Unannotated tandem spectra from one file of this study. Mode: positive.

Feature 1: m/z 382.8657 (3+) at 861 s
m/z: 142.948, height: 8
m/z: 164.930, height: 68
m/z: 244.896, height: 7
m/z: 262.907, height: 19
m/z: 266.878, height: 47
m/z: 284.889, height: 100
m/z: 346.845, height: 4
m/z: 364.855, height: 6

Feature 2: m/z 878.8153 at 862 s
m/z: 65.709, height: 75
m/z: 111.496, height: 98
m/z: 114.596, height: 76
m/z: 134.573, height: 90
m/z: 134.901, height: 83
m/z: 285.986, height: 100
m/z: 743.929, height: 90

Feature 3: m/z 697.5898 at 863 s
m/z: 85.056, height: 11
m/z: 118.859, height: 12
m/z: 236.868, height: 13
m/z: 322.880, height: 13
m/z: 329.247, height: 51
m/z: 510.531, height: 15
m/z: 511.873, height: 14
m/z: 587.460, height: 13
m/z: 697.588, height: 100

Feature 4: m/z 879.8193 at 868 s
m/z: 95.000, height: 14
m/z: 179.812, height: 15
m/z: 240.049, height: 14
m/z: 321.169, height: 17
m/z: 578.520, height: 51
m/z: 579.528, height: 100
m/z: 580.531, height: 33
m/z: 605.536, height: 19
m/z: 606.528, height: 21
m/z: 827.645, height: 16

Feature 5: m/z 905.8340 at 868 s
m/z: 168.048, height: 12
m/z: 174.898, height: 12
m/z: 353.787, height: 12
m/z: 362.839, height: 12
m/z: 604.538, height: 22
m/z: 605.537, height: 100
m/z: 606.543, height: 98
m/z: 623.500, height: 14
m/z: 845.622, height: 14

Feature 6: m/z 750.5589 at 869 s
m/z: 88.112, height: 100

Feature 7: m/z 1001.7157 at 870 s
m/z: 142.948, height: 100
m/z: 881.758, height: 42

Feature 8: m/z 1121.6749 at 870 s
m/z: 142.949, height: 7
m/z: 164.930, height: 100
m/z: 244.896, height: 43
m/z: 262.907, height: 89
m/z: 881.757, height: 26

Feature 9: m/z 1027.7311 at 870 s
m/z: 124.938, height: 4
m/z: 142.948, height: 100
m/z: 907.775, height: 48

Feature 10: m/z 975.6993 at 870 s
m/z: 88.112, height: 32
m/z: 142.948, height: 100
m/z: 855.742, height: 37

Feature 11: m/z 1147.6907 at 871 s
m/z: 101.928, height: 8
m/z: 164.930, height: 100
m/z: 244.896, height: 46
m/z: 262.907, height: 100
m/z: 332.320, height: 8
m/z: 536.896, height: 10
m/z: 644.612, height: 9
m/z: 745.467, height: 9
m/z: 907.765, height: 32
m/z: 1109.213, height: 8

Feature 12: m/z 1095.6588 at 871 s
m/z: 164.930, height: 100
m/z: 207.770, height: 6
m/z: 244.896, height: 35
m/z: 262.907, height: 70
m/z: 500.323, height: 6
m/z: 521.283, height: 7
m/z: 633.404, height: 6
m/z: 684.293, height: 6
m/z: 854.554, height: 6
m/z: 1081.120, height: 7

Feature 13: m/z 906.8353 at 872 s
m/z: 74.097, height: 100
m/z: 95.086, height: 4
m/z: 266.257, height: 6
m/z: 603.531, height: 4
m/z: 604.545, height: 16
m/z: 605.541, height: 49
m/z: 606.547, height: 56
m/z: 607.547, height: 33
m/z: 625.521, height: 16

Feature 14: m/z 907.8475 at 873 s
m/z: 74.097, height: 30
m/z: 81.070, height: 5
m/z: 265.254, height: 5
m/z: 597.486, height: 6
m/z: 603.535, height: 55
m/z: 625.517, height: 100

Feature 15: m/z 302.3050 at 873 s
m/z: 90.128, height: 3
m/z: 135.080, height: 3
m/z: 156.888, height: 3
m/z: 186.152, height: 3
m/z: 188.946, height: 3
m/z: 213.965, height: 3
m/z: 229.820, height: 3
m/z: 276.757, height: 3
m/z: 302.305, height: 100

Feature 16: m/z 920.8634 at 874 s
m/z: 88.112, height: 100

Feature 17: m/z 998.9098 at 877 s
m/z: 88.112, height: 100
m/z: 96.887, height: 11
m/z: 131.103, height: 10
m/z: 141.969, height: 10
m/z: 224.873, height: 11
m/z: 239.794, height: 10
m/z: 343.998, height: 11
m/z: 675.593, height: 12

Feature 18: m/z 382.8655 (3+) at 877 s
m/z: 142.948, height: 9
m/z: 164.930, height: 70
m/z: 244.895, height: 5
m/z: 262.907, height: 19
m/z: 266.878, height: 47
m/z: 284.889, height: 100
m/z: 364.854, height: 4

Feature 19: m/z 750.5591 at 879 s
m/z: 88.112, height: 100

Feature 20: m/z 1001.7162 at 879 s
m/z: 85.917, height: 13
m/z: 142.948, height: 100
m/z: 226.870, height: 13
m/z: 665.087, height: 17
m/z: 881.752, height: 27
m/z: 997.414, height: 18

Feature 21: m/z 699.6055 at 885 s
m/z: 60.072, height: 12
m/z: 108.042, height: 12
m/z: 129.084, height: 13
m/z: 243.933, height: 14
m/z: 331.261, height: 30
m/z: 381.690, height: 13
m/z: 419.888, height: 14
m/z: 438.232, height: 13
m/z: 581.310, height: 14
m/z: 699.601, height: 100

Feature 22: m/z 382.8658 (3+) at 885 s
m/z: 142.948, height: 9
m/z: 164.930, height: 70
m/z: 244.897, height: 6
m/z: 262.907, height: 18
m/z: 266.878, height: 51
m/z: 284.889, height: 100
m/z: 346.845, height: 4
m/z: 364.855, height: 6

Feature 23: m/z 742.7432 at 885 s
m/z: 59.050, height: 7
m/z: 119.085, height: 6
m/z: 251.240, height: 6
m/z: 408.695, height: 6
m/z: 408.823, height: 8
m/z: 426.832, height: 11
m/z: 510.765, height: 38
m/z: 528.779, height: 100
m/z: 546.787, height: 59
m/z: 647.720, height: 7

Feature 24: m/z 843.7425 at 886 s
m/z: 59.049, height: 12
m/z: 84.877, height: 11
m/z: 141.083, height: 12
m/z: 232.075, height: 14
m/z: 374.120, height: 13
m/z: 432.787, height: 14
m/z: 655.536, height: 14
m/z: 843.749, height: 100

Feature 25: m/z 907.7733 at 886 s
m/z: 67.898, height: 4
m/z: 81.949, height: 4
m/z: 358.169, height: 4
m/z: 379.073, height: 5
m/z: 471.888, height: 5
m/z: 522.913, height: 5
m/z: 547.313, height: 5
m/z: 625.512, height: 6
m/z: 626.385, height: 4
m/z: 907.772, height: 100

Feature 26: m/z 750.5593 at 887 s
m/z: 88.112, height: 100

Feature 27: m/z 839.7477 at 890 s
m/z: 77.054, height: 14
m/z: 88.070, height: 16
m/z: 340.060, height: 17
m/z: 566.522, height: 23
m/z: 576.893, height: 18
m/z: 826.978, height: 17
m/z: 839.738, height: 100

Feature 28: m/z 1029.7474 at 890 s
m/z: 124.937, height: 4
m/z: 142.948, height: 100
m/z: 648.658, height: 4
m/z: 909.791, height: 46

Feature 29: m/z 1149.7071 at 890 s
m/z: 83.035, height: 5
m/z: 164.930, height: 97
m/z: 244.896, height: 36
m/z: 262.907, height: 100
m/z: 340.290, height: 5
m/z: 491.248, height: 6
m/z: 707.065, height: 6
m/z: 909.778, height: 20

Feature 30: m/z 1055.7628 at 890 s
m/z: 142.948, height: 100
m/z: 177.950, height: 9
m/z: 182.852, height: 8
m/z: 197.252, height: 8
m/z: 935.800, height: 62

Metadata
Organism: Homo sapiens
MS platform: Thermo Q Exactive Orbitrap
Sample: strain: 22Rv1; material: prostate cancer cells; genotype: wild type control; extract: butanol-methanol 1:1; condition: 22rv1_CTL; chromatography: Reversed phase; Acquity CSH C18 (100 x 2.1mm, 1.7um)
Study: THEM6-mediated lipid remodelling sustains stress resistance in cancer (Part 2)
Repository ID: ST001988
